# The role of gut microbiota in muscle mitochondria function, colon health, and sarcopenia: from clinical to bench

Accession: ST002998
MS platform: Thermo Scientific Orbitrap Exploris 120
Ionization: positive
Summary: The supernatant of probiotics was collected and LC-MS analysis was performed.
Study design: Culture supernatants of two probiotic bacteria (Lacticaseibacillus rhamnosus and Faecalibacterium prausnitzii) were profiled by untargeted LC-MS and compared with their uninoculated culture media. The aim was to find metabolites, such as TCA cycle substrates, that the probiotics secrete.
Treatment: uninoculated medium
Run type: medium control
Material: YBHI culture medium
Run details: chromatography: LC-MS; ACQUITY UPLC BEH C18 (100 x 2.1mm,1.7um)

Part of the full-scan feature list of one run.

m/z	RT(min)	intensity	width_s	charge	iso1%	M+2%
536.3	1.79	4.1e6	4	1	31	-
197.1	1.80	1.2e7	4	1	10	8
350.2	1.80	6.1e6	4	1	18	-
424.2	1.80	4.3e6	3	1	31	-
245.2	1.83	4.8e8	5	1	14	1
265.2	1.83	1.9e8	3	1	14	1
443.3	1.83	4.0e6	5	-	-	-
263.1	1.84	2.1e8	3	1	11	-
112.1	1.84	6.2e6	4	-	-	-
301.1	1.85	6.7e7	5	1	16	1
195.1	1.85	4.2e6	3	-	-	-
115.1	1.86	2.3e8	5	1	5	-
318.2	1.86	4.4e7	5	1	16	2
70.1	1.86	1.2e7	5	-	-	-
251.1	1.87	1.5e7	5	1	11	-
504.3	1.87	8.4e6	3	1	28	-
390.2	1.88	8.6e6	4	1	22	-
330.2	1.90	4.2e7	5	1	16	-
281.1	1.90	1.1e7	3	1	8	8
200.1	1.91	4.4e6	5	-	-	-
231.2	1.93	6.0e7	2	-	-	-
329.1	1.93	4.4e7	3	-	-	-
314.2	1.93	2.7e7	5	1	16	-
209.1	1.93	2.0e7	2	-	-	-
316.2	1.93	1.8e7	5	1	15	-
84.1	1.93	4.6e6	35	-	-	-
380.2	1.93	4.6e6	7	1	21	-
356.2	1.94	1.1e7	3	1	17	-
544.4	1.95	6.9e6	3	1	32	-
586.4	1.95	5.4e6	3	1	33	-
231.2	1.97	1.2e9	4	1	12	1
209.1	1.97	2.0e8	5	1	10	-
86.1	1.97	1.5e7	3	1	6	-
461.3	1.97	5.2e6	3	1	31	18
253.2	1.97	4.8e6	5	-	-	-
620.4	1.97	4.7e6	3	1	33	10
350.2	1.97	4.5e6	4	-	-	-
342.2	1.98	5.7e6	5	-	-	-
376.2	1.99	3.3e7	15	1	23	-
441.3	1.99	4.6e6	9	1	28	-
304.2	2.00	2.5e7	3	1	17	-
336.2	2.01	1.4e7	4	1	20	-
657.4	2.01	6.2e6	3	1	38	-
540.4	2.02	4.9e6	5	1	33	6
249.1	2.04	8.5e7	3	1	10	4
427.3	2.04	9.5e6	5	1	25	-
356.2	2.05	1.6e7	3	1	20	-
213.1	2.05	4.0e6	3	-	-	-
475.3	2.06	4.4e6	8	-	-	-
328.2	2.07	2.6e7	5	1	17	-
346.2	2.07	1.3e7	7	1	16	-
366.2	2.07	6.7e6	5	1	19	-
316.2	2.07	6.2e6	4	-	-	-
374.2	2.09	4.0e6	3	1	16	-
330.2	2.10	4.8e6	3	1	14	-
295.2	2.11	3.1e7	4	1	15	2
302.2	2.11	2.2e7	5	1	14	-
129.1	2.11	2.1e7	4	1	6	-
237.1	2.11	2.0e7	3	1	13	16
419.2	2.12	2.4e7	3	1	19	-
563.2	2.12	4.4e6	3	1	28	-
308.2	2.13	1.5e7	4	1	14	-
137.0	2.13	1.3e7	4	-	-	-
636.3	2.13	1.2e7	4	1	40	8
269.1	2.13	5.9e6	4	1	12	-
322.2	2.15	1.8e7	3	1	18	-
427.3	2.16	5.1e7	5	1	24	3
449.3	2.16	4.9e6	5	1	27	-
558.3	2.17	7.2e7	3	1	32	6
505.3	2.17	2.0e7	5	1	30	5
267.1	2.17	1.7e7	3	1	15	-
580.3	2.17	6.3e6	3	1	40	6
217.2	2.18	1.1e8	3	1	11	-
277.1	2.18	5.8e6	3	1	12	-
627.4	2.18	4.3e6	3	-	-	-
360.2	2.18	3.9e6	15	1	18	15
320.2	2.19	9.5e6	3	-	-	-
316.2	2.20	8.0e6	6	1	18	-
479.3	2.20	5.8e6	3	1	26	-
195.1	2.21	5.9e6	4	1	8	-
124.0	2.21	5.7e6	3	-	-	-
121.1	2.22	7.1e7	5	1	8	-
411.3	2.22	6.5e7	5	1	21	-
548.3	2.22	4.9e7	3	1	32	6
138.1	2.22	3.2e7	5	1	9	-
409.2	2.22	1.1e7	3	1	22	-
513.3	2.22	6.6e6	7	1	31	4
564.3	2.22	6.0e6	3	1	32	-
404.1	2.22	5.9e6	3	-	-	-
213.1	2.22	4.4e6	5	-	-	-
288.2	2.23	2.1e7	5	1	13	1
239.1	2.23	7.0e6	3	1	9	-
491.3	2.24	6.0e7	6	1	27	5
215.1	2.24	1.6e7	3	1	10	-
332.2	2.26	4.6e7	5	1	15	-
473.3	2.26	2.6e7	5	1	28	-
663.4	2.26	4.0e6	3	1	35	-
281.1	2.27	1.4e7	6	1	13	-
243.1	2.27	1.4e7	3	1	12	-
485.3	2.27	7.7e6	3	1	28	-
308.2	2.28	4.7e6	3	-	-	-
267.1	2.29	1.3e7	3	1	15	-
316.1	2.29	1.1e7	3	1	17	-
152.1	2.29	1.1e7	3	-	-	-
747.4	2.29	6.3e6	4	1	45	12
342.2	2.30	2.1e7	16	1	18	-
552.4	2.30	6.5e6	13	1	32	-
889.5	2.31	4.4e7	6	1	52	16
911.5	2.31	1.9e7	6	1	52	16
233.1	2.32	2.0e7	2	-	-	-
433.2	2.32	1.8e7	4	1	24	3
123.1	2.33	6.3e6	4	-	-	-
203.1	2.34	1.2e8	3	1	9	1
237.1	2.34	2.7e7	3	1	12	-
86.1	2.34	7.8e6	4	1	7	-
530.3	2.34	5.8e6	3	1	30	-
233.1	2.36	6.7e7	3	1	11	-
261.1	2.36	5.7e6	3	-	-	-
223.1	2.37	2.4e7	3	1	12	-
636.3	2.37	1.5e7	4	1	40	9
288.2	2.38	2.2e7	4	1	14	1
318.2	2.38	1.4e7	7	1	14	-
253.1	2.38	7.1e6	4	1	13	-
314.2	2.38	6.7e6	3	1	14	-
263.1	2.39	6.2e7	5	1	14	1
302.2	2.39	9.6e6	8	1	14	-
244.1	2.40	3.9e6	3	-	-	-
221.1	2.42	8.0e6	4	1	8	-
393.2	2.42	4.9e6	7	1	18	11
602.3	2.43	4.4e6	4	1	38	10
457.2	2.44	9.7e6	4	1	21	-
483.2	2.44	4.6e6	5	-	-	-
548.3	2.44	3.8e6	4	1	30	-
293.2	2.46	1.9e7	4	1	14	2
461.2	2.47	2.4e7	5	1	24	-
229.2	2.48	3.1e7	5	1	12	-
216.1	2.48	4.1e6	5	-	-	-
328.2	2.49	5.9e7	7	1	17	2
431.2	2.49	8.4e6	5	1	20	-
655.4	2.49	7.1e6	3	1	36	9
613.4	2.50	6.9e6	5	1	31	-
276.1	2.50	5.4e6	3	1	14	-
747.4	2.50	3.9e6	5	1	47	11
225.1	2.51	3.4e7	3	1	10	-
712.5	2.51	2.1e7	4	1	38	10
253.1	2.51	8.9e6	3	1	15	-
385.2	2.52	1.8e8	4	1	19	3
769.5	2.52	6.1e7	3	1	39	10
233.1	2.52	3.2e7	5	1	11	-
407.2	2.52	1.1e7	5	1	21	-
791.5	2.52	9.1e6	3	1	42	-
215.1	2.52	4.2e6	5	-	-	-
423.2	2.52	3.8e6	5	1	24	-
627.3	2.53	6.0e7	8	1	38	8
302.1	2.53	1.2e7	4	1	17	-
99.1	2.53	6.3e6	5	1	4	-
783.5	2.53	4.8e6	4	1	48	12
649.3	2.53	4.5e6	10	1	40	9
127.1	2.54	8.7e6	10	1	6	7
109.1	2.54	4.9e6	3	-	-	-
790.4	2.54	4.7e6	6	-	-	-
269.2	2.54	3.9e6	3	-	-	-
288.2	2.55	7.0e6	5	-	-	-
516.3	2.55	4.5e6	3	1	27	-
166.1	2.59	3.1e8	2	-	-	-
399.3	2.59	2.0e7	5	1	19	3
513.3	2.59	1.3e7	3	1	30	5
253.1	2.59	1.2e7	3	1	13	-
393.2	2.59	5.8e6	4	-	-	-
678.4	2.59	5.5e6	3	1	41	10
382.2	2.60	9.3e6	4	1	19	-
304.2	2.60	7.8e6	3	1	17	-
742.4	2.60	4.5e6	3	1	49	-
417.2	2.60	4.3e6	9	1	16	-
166.1	2.61	8.8e8	3	1	10	-
120.1	2.61	1.9e8	3	1	8	-
251.1	2.61	1.1e7	3	-	-	-
149.1	2.61	8.7e6	3	-	-	-
131.1	2.61	5.4e6	3	-	-	-
103.1	2.61	4.2e6	3	-	-	-
255.2	2.62	2.0e7	4	1	13	-
74.1	2.62	9.9e6	3	-	-	-
289.2	2.62	7.3e6	4	-	-	-
203.1	2.63	7.4e7	3	1	9	-
292.1	2.63	5.0e6	3	-	-	-
188.1	2.64	3.1e8	3	-	-	-
132.1	2.64	2.6e8	2	1	17	1
205.1	2.64	2.1e8	3	1	12	-
130.1	2.64	5.2e7	3	-	-	-
70.1	2.64	9.4e6	3	-	-	-
112.1	2.64	9.1e6	3	-	-	-
146.1	2.64	5.2e6	3	1	9	-
189.1	2.65	9.7e7	7	1	9	-
700.4	2.65	2.7e7	3	1	43	10
625.4	2.65	1.5e7	3	-	-	-
283.1	2.65	7.1e6	3	-	-	-
232.2	2.65	5.5e6	4	-	-	-
132.1	2.66	7.0e8	3	1	6	-
86.1	2.66	2.5e8	3	1	6	-
219.1	2.66	1.1e8	5	1	8	-
